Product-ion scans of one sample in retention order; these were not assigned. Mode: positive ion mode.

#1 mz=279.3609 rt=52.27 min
[149.0968, 999],[167.1661, 13],[201.1057, 129],[204.1184, 15],[205.0755, 452],[219.0958, 809],[221.1167, 18]

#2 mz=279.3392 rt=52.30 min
[149.1256, 999],[167.1793, 27],[191.1080, 73],[201.1067, 132],[204.8610, 82],[205.1152, 447],[219.1240, 376],[223.1438, 50],[236.9608, 16],[261.2055, 36]

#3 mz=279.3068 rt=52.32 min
[149.1297, 999],[166.0858, 10],[191.0881, 35],[201.0439, 56],[201.1770, 11],[205.1288, 408],[219.1390, 520],[223.1278, 14],[243.1170, 12]

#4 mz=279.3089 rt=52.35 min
[149.1155, 999],[191.2413, 61],[201.1348, 78],[205.1270, 519],[219.1302, 402],[238.0229, 21]

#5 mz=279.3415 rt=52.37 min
[149.0895, 999],[201.1428, 136],[205.1114, 473],[219.1377, 560],[221.1480, 21],[223.1708, 42],[225.0233, 24],[243.2108, 17],[260.9792, 38],[261.1882, 36]

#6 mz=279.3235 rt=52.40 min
[149.1327, 999],[163.1484, 16],[201.1674, 139],[205.1340, 349],[219.1155, 631],[223.0636, 14],[223.2794, 18],[233.1794, 12],[241.1490, 18],[255.9614, 16]

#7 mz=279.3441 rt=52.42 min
[121.1480, 12],[149.1120, 999],[167.1546, 16],[191.0754, 24],[201.1077, 115],[205.1374, 476],[219.1301, 475],[223.1939, 58]

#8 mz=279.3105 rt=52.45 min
[149.1436, 999],[151.0540, 12],[201.0884, 101],[205.1269, 402],[219.1055, 399],[223.1168, 40],[233.1793, 17],[261.2106, 34]

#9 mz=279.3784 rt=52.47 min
[149.1145, 999],[187.2422, 20],[191.0920, 31],[201.1391, 81],[205.0994, 363],[205.2399, 60],[219.1222, 403],[221.2418, 27],[233.2108, 44],[274.8666, 19]

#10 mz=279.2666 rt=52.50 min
[149.1336, 999],[201.0036, 58],[205.1111, 685],[215.1483, 14],[219.1258, 492],[220.0543, 23],[223.0133, 18],[237.1794, 14],[258.2732, 17],[261.1696, 49]

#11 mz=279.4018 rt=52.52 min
[149.1156, 999],[167.1134, 66],[173.1480, 18],[191.2443, 64],[201.1579, 88],[205.1433, 391],[219.1652, 614],[222.9918, 11],[223.2474, 14],[237.9926, 13]

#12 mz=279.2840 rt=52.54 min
[107.1480, 17],[149.1061, 999],[190.8058, 14],[191.0944, 35],[199.1798, 18],[201.1427, 181],[204.2137, 33],[205.1050, 478],[219.1851, 552],[223.2246, 23]

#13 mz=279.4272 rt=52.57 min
[149.1169, 994],[173.1792, 28],[191.1060, 24],[201.1010, 144],[204.1823, 14],[205.1727, 562],[219.1487, 999],[223.1931, 50],[261.0421, 34]

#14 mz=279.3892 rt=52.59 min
[149.1008, 999],[151.1483, 33],[167.0855, 59],[187.1482, 35],[191.1410, 46],[201.1533, 129],[205.0724, 369],[205.2279, 37],[219.1224, 605],[223.0603, 62]

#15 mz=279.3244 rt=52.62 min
[149.0992, 999],[201.1113, 74],[205.1388, 615],[219.1127, 996],[221.1482, 26],[223.2256, 42],[262.9914, 12]

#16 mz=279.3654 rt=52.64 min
[123.1172, 30],[149.1216, 999],[191.1794, 19],[201.0467, 54],[205.1462, 434],[219.1269, 534],[223.1871, 36],[233.2416, 19],[237.9631, 27],[261.1005, 30]

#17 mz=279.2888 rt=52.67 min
[118.1177, 25],[149.0920, 999],[191.1169, 39],[201.1705, 247],[205.1611, 377],[215.1476, 21],[219.1213, 549],[223.2579, 26],[225.1794, 42],[256.0547, 38]

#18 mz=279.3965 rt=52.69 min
[149.0988, 999],[167.1070, 50],[191.0983, 36],[200.9913, 62],[205.1163, 706],[206.2107, 30],[219.1492, 460],[238.9295, 31],[256.0059, 40],[261.2060, 41]

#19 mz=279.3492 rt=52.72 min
[149.1267, 999],[189.2109, 19],[191.1074, 24],[201.1808, 67],[205.1242, 638],[219.1399, 577],[223.1499, 42],[255.9606, 27],[259.7419, 91],[261.2109, 20]

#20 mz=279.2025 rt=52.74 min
[149.1019, 999],[167.1791, 14],[179.1792, 11],[191.0858, 15],[201.0598, 47],[205.1234, 384],[219.1664, 283],[260.1794, 44],[261.2336, 21]

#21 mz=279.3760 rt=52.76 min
[149.1166, 999],[191.1798, 19],[201.1483, 62],[205.1449, 394],[219.1256, 536],[261.1006, 25]

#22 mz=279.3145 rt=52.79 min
[149.1081, 999],[171.1166, 17],[201.1190, 159],[205.1272, 469],[219.1463, 501],[255.9606, 13],[261.2733, 16],[268.9608, 23]

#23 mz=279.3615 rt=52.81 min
[149.1311, 999],[167.1128, 42],[191.0895, 45],[201.2241, 88],[205.1393, 402],[219.1347, 511],[223.1638, 110]

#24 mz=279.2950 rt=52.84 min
[149.1349, 999],[189.0858, 14],[201.1349, 85],[205.1129, 498],[206.1786, 10],[219.1316, 655],[223.1649, 28]

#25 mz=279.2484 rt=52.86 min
[149.0959, 999],[191.2295, 35],[199.0857, 31],[201.1052, 169],[205.0645, 167],[205.2437, 44],[219.1294, 594]

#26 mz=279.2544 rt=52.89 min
[149.1159, 999],[153.0231, 21],[161.1478, 11],[201.1342, 81],[204.1377, 21],[205.1315, 331],[215.1169, 11],[219.1252, 409],[237.9296, 26]

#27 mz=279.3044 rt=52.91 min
[81.1167, 14],[149.1166, 999],[187.1479, 23],[191.1482, 34],[201.0912, 187],[205.1772, 379],[219.1088, 493],[221.1486, 14],[261.1792, 14]

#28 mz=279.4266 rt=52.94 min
[149.1535, 999],[167.0743, 42],[179.1169, 27],[201.0610, 77],[201.2552, 28],[205.1400, 639],[219.1087, 888],[223.1464, 71],[252.7247, 45],[255.9609, 21]

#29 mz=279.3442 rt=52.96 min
[149.1098, 999],[173.1378, 20],[201.0972, 155],[205.1080, 506],[209.2415, 18],[215.1096, 32],[219.1022, 542],[223.1790, 67],[237.8980, 13],[246.2423, 11]

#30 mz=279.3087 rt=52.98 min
[149.1498, 999],[173.1483, 18],[191.1945, 32],[201.0398, 59],[201.2415, 44],[205.1546, 496],[219.1267, 578],[220.1466, 16],[243.3042, 16],[261.1169, 25]

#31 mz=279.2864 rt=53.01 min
[149.1459, 999],[159.1171, 27],[191.1137, 26],[201.1551, 66],[205.1401, 502],[219.1190, 780],[222.7974, 138],[223.1286, 62],[261.2686, 27]

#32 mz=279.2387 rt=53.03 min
[149.1028, 999],[167.1946, 31],[189.1479, 24],[201.0929, 124],[205.0886, 286],[205.2381, 31],[219.1001, 393],[223.2711, 44],[243.1170, 36],[261.2224, 39]

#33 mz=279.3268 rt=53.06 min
[149.1118, 999],[165.0859, 43],[191.0862, 13],[201.0713, 46],[205.1035, 610],[219.1413, 841],[223.0856, 27],[233.2108, 23]

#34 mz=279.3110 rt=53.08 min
[149.1056, 999],[173.1796, 17],[191.0597, 24],[201.1089, 60],[205.1615, 388],[219.1365, 469],[223.2023, 49],[236.2729, 23],[243.2299, 39],[251.0234, 16]

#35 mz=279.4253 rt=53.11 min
[149.1237, 999],[150.0813, 47],[167.0859, 61],[201.1429, 166],[204.7694, 80],[205.1409, 438],[219.1326, 392],[220.1848, 56],[242.9918, 33],[261.0862, 31]

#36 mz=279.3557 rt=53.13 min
[149.1025, 999],[201.1499, 79],[205.1220, 519],[219.1032, 617],[223.2106, 20],[243.2108, 72],[262.0233, 15]

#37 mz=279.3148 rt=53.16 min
[149.1135, 999],[167.1110, 29],[191.1896, 33],[201.1135, 90],[205.1197, 607],[208.2111, 22],[219.1413, 641],[223.1820, 73],[251.0234, 17],[261.2017, 22]

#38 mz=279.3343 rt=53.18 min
[149.1233, 999],[167.0858, 39],[201.1157, 140],[205.0848, 464],[205.2580, 124],[219.1334, 724],[223.0644, 74],[233.0858, 18],[243.0544, 39],[261.0860, 33]

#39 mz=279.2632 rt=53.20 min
[149.1251, 999],[201.1419, 113],[201.2522, 21],[205.1166, 336],[219.0881, 638]

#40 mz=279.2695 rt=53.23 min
[149.1316, 999],[195.1795, 22],[200.1521, 15],[205.1117, 545],[209.2589, 17],[219.1500, 696],[220.1792, 18],[223.1683, 56]

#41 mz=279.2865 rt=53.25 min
[149.1027, 999],[167.0542, 11],[191.0858, 52],[201.1020, 85],[204.2608, 65],[205.1402, 360],[219.1307, 717],[220.0742, 16],[237.9610, 15]

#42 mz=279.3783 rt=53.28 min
[149.1343, 999],[191.0267, 57],[201.1015, 51],[205.1967, 282],[219.1223, 346],[220.1479, 16],[223.1169, 37],[233.2422, 18],[237.1481, 14],[251.2108, 20]

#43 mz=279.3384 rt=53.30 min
[113.0864, 13],[149.1318, 999],[171.1479, 17],[191.0994, 35],[201.1524, 76],[205.1680, 316],[219.1266, 333],[223.0233, 43]

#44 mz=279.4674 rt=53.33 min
[149.1020, 999],[173.1171, 16],[201.2007, 99],[205.1042, 549],[219.0957, 899],[220.1798, 12],[223.1823, 65],[243.1169, 13],[261.2984, 49]

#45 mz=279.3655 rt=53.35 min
[149.1377, 999],[191.0956, 41],[201.1506, 107],[204.8181, 29],[205.1422, 533],[215.1792, 15],[219.1427, 528],[223.2067, 21],[243.2036, 70],[261.1625, 23]

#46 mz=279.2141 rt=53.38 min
[149.1281, 999],[151.1792, 19],[201.1085, 80],[204.2503, 40],[205.1611, 668],[219.1268, 920],[223.0884, 47],[236.9919, 22],[238.0796, 24],[256.7457, 42]

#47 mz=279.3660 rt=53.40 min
[129.1483, 17],[149.1248, 999],[167.0539, 14],[191.2101, 15],[197.0858, 28],[201.1129, 46],[205.1347, 485],[219.1315, 402],[236.1793, 30]

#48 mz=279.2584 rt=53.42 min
[149.1004, 999],[166.9919, 27],[201.1614, 152],[205.0935, 472],[219.1557, 327],[219.8981, 33],[220.1371, 13]

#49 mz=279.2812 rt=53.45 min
[149.1258, 999],[167.0758, 45],[191.1844, 52],[201.1466, 155],[205.1646, 436],[215.2420, 13],[219.1349, 606],[223.0858, 19],[261.0546, 11]

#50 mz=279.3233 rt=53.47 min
[149.1478, 999],[191.0988, 43],[204.0679, 66],[205.1418, 345],[219.1164, 342]

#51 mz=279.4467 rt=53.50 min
[149.1176, 999],[166.9858, 21],[201.2417, 13],[205.1031, 246],[215.1793, 17],[219.1109, 646],[223.1644, 37],[247.1809, 14],[261.1304, 77],[275.9629, 40]

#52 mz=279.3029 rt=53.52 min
[149.1161, 999],[167.1092, 23],[191.1848, 80],[201.1730, 102],[203.9293, 21],[205.1303, 459],[215.1189, 31],[219.1097, 443],[223.1289, 33],[255.9292, 25]

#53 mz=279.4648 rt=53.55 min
[149.1299, 999],[150.0230, 23],[191.1731, 12],[201.0985, 52],[201.2218, 15],[205.1319, 420],[219.1385, 629],[223.1425, 58],[250.8673, 14],[251.1558, 10]

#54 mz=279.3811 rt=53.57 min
[149.1107, 999],[187.2109, 11],[201.2153, 52],[204.8066, 17],[205.1348, 465],[219.1169, 605],[223.2704, 19],[233.2107, 64],[261.0228, 17],[264.1793, 21]

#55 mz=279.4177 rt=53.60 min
[149.0991, 999],[191.1062, 34],[201.1147, 81],[205.1128, 419],[219.1487, 842],[221.2725, 15],[251.0549, 72]

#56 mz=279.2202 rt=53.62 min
[149.1193, 999],[167.1115, 31],[190.9737, 22],[201.1165, 31],[205.1404, 408],[219.1380, 326],[223.2745, 27]

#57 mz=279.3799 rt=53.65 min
[149.1322, 999],[150.0606, 40],[167.1281, 75],[201.1345, 132],[205.1151, 397],[215.1476, 23],[219.1584, 621],[222.9007, 29],[223.1206, 24],[261.2391, 48]

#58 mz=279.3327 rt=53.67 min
[149.1264, 804],[167.1159, 10],[191.1851, 19],[201.0953, 95],[205.1249, 491],[215.0855, 13],[219.1290, 999],[220.2417, 43],[223.1566, 21],[243.0548, 27]

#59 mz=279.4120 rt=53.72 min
[149.1199, 999],[201.1950, 88],[205.1502, 320],[219.1447, 672],[223.0752, 83],[247.2107, 21]

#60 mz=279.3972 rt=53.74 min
[149.1131, 999],[201.1357, 59],[204.7711, 53],[205.1380, 453],[219.1300, 441],[220.9607, 20],[223.1182, 38],[261.2693, 38]

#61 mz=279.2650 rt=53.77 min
[149.1150, 999],[201.1373, 81],[205.1639, 325],[215.1793, 43],[219.1664, 637],[223.1324, 43],[270.1296, 31]

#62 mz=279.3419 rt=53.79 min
[149.1172, 999],[181.1794, 26],[201.2201, 102],[205.0753, 513],[219.1411, 629],[223.1591, 33],[237.9922, 20],[243.2420, 17],[257.2761, 16],[261.3042, 21]

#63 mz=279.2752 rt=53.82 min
[149.1247, 999],[167.1796, 20],[191.1486, 20],[201.0881, 81],[204.1513, 44],[205.1349, 466],[219.0937, 361],[243.2108, 19],[256.0374, 32],[261.0544, 21]

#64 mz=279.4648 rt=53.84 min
[149.1295, 999],[167.0547, 23],[191.1268, 82],[201.1251, 193],[201.2527, 35],[205.1350, 660],[206.1794, 20],[219.1392, 811],[223.1480, 46],[238.9607, 14]

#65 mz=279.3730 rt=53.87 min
[149.1073, 961],[149.9351, 23],[167.1794, 14],[201.1287, 151],[205.1372, 508],[219.1157, 999],[221.1167, 25],[237.2108, 36],[243.2109, 92],[260.1478, 17]

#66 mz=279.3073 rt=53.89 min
[149.1467, 999],[167.2109, 15],[173.1795, 21],[177.0546, 22],[203.8692, 23],[205.1073, 584],[219.1199, 514],[220.0233, 20],[223.2250, 89],[238.0233, 28]

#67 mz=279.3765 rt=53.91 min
[149.1313, 999],[173.1170, 29],[201.1224, 74],[205.1377, 409],[219.0988, 854],[223.2415, 12],[250.1171, 42],[261.2740, 31]

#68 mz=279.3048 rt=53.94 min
[135.1484, 21],[149.1155, 999],[191.0675, 30],[201.1693, 172],[205.1264, 283],[219.1284, 488],[225.0238, 21],[238.8668, 29],[255.8670, 27],[261.1806, 23]

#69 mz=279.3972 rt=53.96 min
[149.1131, 999],[173.0543, 33],[201.0812, 90],[205.1425, 679],[219.1269, 567],[223.1065, 38],[225.1792, 25],[251.1169, 22],[260.1796, 38],[263.0855, 32]

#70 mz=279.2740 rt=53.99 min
[149.1097, 999],[167.1090, 43],[191.1484, 18],[201.1422, 80],[204.0905, 25],[205.1125, 436],[219.0902, 408],[223.0635, 21],[233.0857, 20],[261.2141, 22]

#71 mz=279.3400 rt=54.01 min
[149.1107, 999],[150.0545, 28],[191.1797, 26],[201.1082, 220],[205.0622, 529],[205.2059, 70],[219.1142, 788],[223.1285, 53],[237.1482, 43],[251.1168, 18]

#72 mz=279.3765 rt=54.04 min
[128.1168, 21],[149.1326, 999],[201.1450, 95],[205.1429, 435],[215.0232, 22],[219.1398, 664],[223.1168, 12]

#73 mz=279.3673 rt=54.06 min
[149.1187, 918],[167.0864, 54],[201.1282, 92],[204.1165, 13],[204.8222, 57],[205.1503, 579],[219.0809, 999],[223.0917, 76]

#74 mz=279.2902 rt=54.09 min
[149.1220, 999],[201.1576, 36],[204.0495, 18],[205.0755, 342],[219.1508, 503],[223.1795, 16]

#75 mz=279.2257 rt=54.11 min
[149.1229, 999],[167.1481, 12],[201.0979, 107],[205.1237, 476],[215.2732, 25],[219.0904, 467],[223.2026, 69],[261.0232, 13]

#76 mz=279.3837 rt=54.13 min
[149.0788, 999],[173.0231, 11],[177.0857, 29],[201.1150, 63],[205.1425, 628],[219.1221, 441],[223.1879, 40],[243.2416, 18],[254.9296, 22],[261.2342, 19]

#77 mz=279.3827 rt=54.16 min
[149.1375, 999],[173.1794, 20],[191.0524, 51],[201.0852, 31],[203.1482, 24],[205.1372, 572],[219.1105, 374],[220.1572, 28],[261.1486, 16]

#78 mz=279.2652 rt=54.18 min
[149.1281, 999],[167.1164, 12],[179.2107, 17],[187.2420, 13],[201.1095, 136],[204.7566, 37],[205.1353, 383],[219.1280, 601],[222.9709, 18],[256.9944, 14]

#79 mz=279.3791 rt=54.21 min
[149.1128, 999],[167.1796, 17],[201.1276, 27],[204.8029, 92],[205.1292, 175],[219.1381, 622],[223.1481, 25],[238.0646, 51],[256.0229, 15],[274.9607, 21]

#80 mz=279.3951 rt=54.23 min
[149.1391, 999],[167.1794, 60],[201.0601, 134],[205.1315, 765],[214.9606, 20],[219.0954, 751],[220.1166, 21],[221.2423, 11],[223.1365, 48],[243.2421, 21]

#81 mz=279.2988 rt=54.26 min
[149.1431, 999],[167.0545, 12],[191.1405, 54],[201.0830, 42],[205.0659, 277],[219.1228, 367],[223.2106, 12],[255.3051, 12],[261.2103, 21]

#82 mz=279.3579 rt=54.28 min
[149.1077, 999],[167.1482, 23],[201.0485, 66],[201.2360, 17],[205.1268, 275],[219.1279, 590],[223.0542, 23],[233.2417, 31]

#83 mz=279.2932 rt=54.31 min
[149.1306, 999],[191.0321, 21],[201.1071, 127],[201.2534, 25],[204.7753, 56],[205.1575, 665],[219.1372, 545],[223.2105, 27],[261.2419, 18]

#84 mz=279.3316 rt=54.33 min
[149.1010, 999],[171.0230, 23],[173.2104, 25],[201.1397, 37],[205.1458, 365],[219.1043, 514],[223.0651, 43],[237.9928, 29]

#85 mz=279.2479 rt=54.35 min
[149.1425, 999],[167.0546, 17],[173.0859, 18],[191.1909, 85],[201.1407, 51],[205.0978, 451],[219.1082, 651],[220.1795, 35],[223.1301, 22],[261.1796, 23]

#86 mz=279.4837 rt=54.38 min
[149.1314, 999],[191.0591, 51],[201.1017, 92],[204.1657, 13],[204.8187, 120],[205.1195, 415],[219.1515, 563],[223.1361, 33],[261.3044, 13]

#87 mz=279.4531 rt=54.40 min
[149.1328, 999],[201.0309, 103],[201.2316, 19],[202.1172, 36],[205.1389, 638],[219.1736, 823],[220.0562, 24],[223.1152, 21],[243.3043, 23],[262.2103, 15]

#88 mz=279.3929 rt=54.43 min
[124.1484, 35],[149.0990, 999],[167.1208, 15],[179.0856, 30],[201.0931, 112],[205.1432, 474],[219.1178, 401],[223.1985, 50],[261.1679, 37],[263.2418, 20]

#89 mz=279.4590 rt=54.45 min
[149.1391, 999],[167.0232, 26],[173.0860, 13],[187.1171, 14],[191.1281, 58],[201.1227, 198],[205.1032, 605],[219.1257, 557],[223.2730, 35],[255.9805, 43]

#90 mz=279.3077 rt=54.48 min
[149.1037, 999],[167.1206, 18],[191.0972, 78],[201.1289, 105],[205.0791, 504],[219.1215, 485],[223.0596, 25],[243.2113, 12],[261.1530, 49]

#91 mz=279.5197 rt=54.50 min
[149.1187, 999],[167.0936, 15],[191.1325, 48],[201.1461, 123],[205.1346, 509],[219.1440, 669],[223.1485, 11],[238.0154, 16],[243.1166, 12],[264.2422, 45]

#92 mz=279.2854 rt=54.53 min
[149.1371, 999],[191.1479, 12],[201.0854, 165],[205.1243, 571],[207.2108, 21],[219.1355, 479],[223.1137, 27],[242.0543, 33]

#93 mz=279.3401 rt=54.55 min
[149.1031, 999],[190.8069, 25],[191.0928, 17],[201.1035, 65],[205.1240, 380],[205.2574, 35],[219.1200, 377],[223.1472, 74],[243.0546, 17],[261.0858, 31]

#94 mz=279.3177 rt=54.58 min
[139.1571, 20],[149.1495, 999],[159.1794, 17],[191.0849, 12],[201.1273, 87],[204.0571, 18],[205.1226, 703],[219.0895, 706],[237.0545, 11],[255.0855, 11]

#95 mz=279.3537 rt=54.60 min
[149.1010, 999],[190.9086, 23],[191.2260, 31],[201.1584, 59],[204.0229, 17],[205.1346, 482],[219.1740, 499],[223.1760, 45],[233.2415, 16],[237.1172, 46]

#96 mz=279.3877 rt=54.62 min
[149.0989, 999],[167.0854, 24],[200.9294, 28],[205.1447, 700],[219.0868, 427],[223.1290, 70],[261.1492, 64]

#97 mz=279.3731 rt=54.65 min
[149.1204, 999],[167.1436, 17],[201.0711, 25],[205.0816, 526],[219.1140, 731],[223.2645, 46]

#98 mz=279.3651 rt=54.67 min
[149.1415, 999],[190.8714, 22],[198.8362, 18],[201.0664, 114],[205.1609, 700],[219.1124, 694],[219.9760, 23],[223.1171, 23],[237.9607, 61],[261.2019, 30]

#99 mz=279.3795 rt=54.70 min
[148.0545, 27],[149.1089, 999],[190.0560, 26],[191.2083, 44],[201.1551, 126],[205.1550, 567],[207.1477, 12],[219.1235, 775],[223.2752, 22],[243.1798, 23]

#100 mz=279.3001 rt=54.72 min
[149.1469, 999],[167.0848, 23],[171.0858, 49],[191.2029, 30],[201.1556, 173],[205.1621, 552],[219.1221, 893],[223.1553, 42],[243.2616, 58],[261.2089, 59]

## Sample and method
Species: Chlosyne lacinia
Sample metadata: extract: methanol:water 7:3; method: positive mode, ion trap; material: feces
Data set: C.lacinia e T. diversifolia
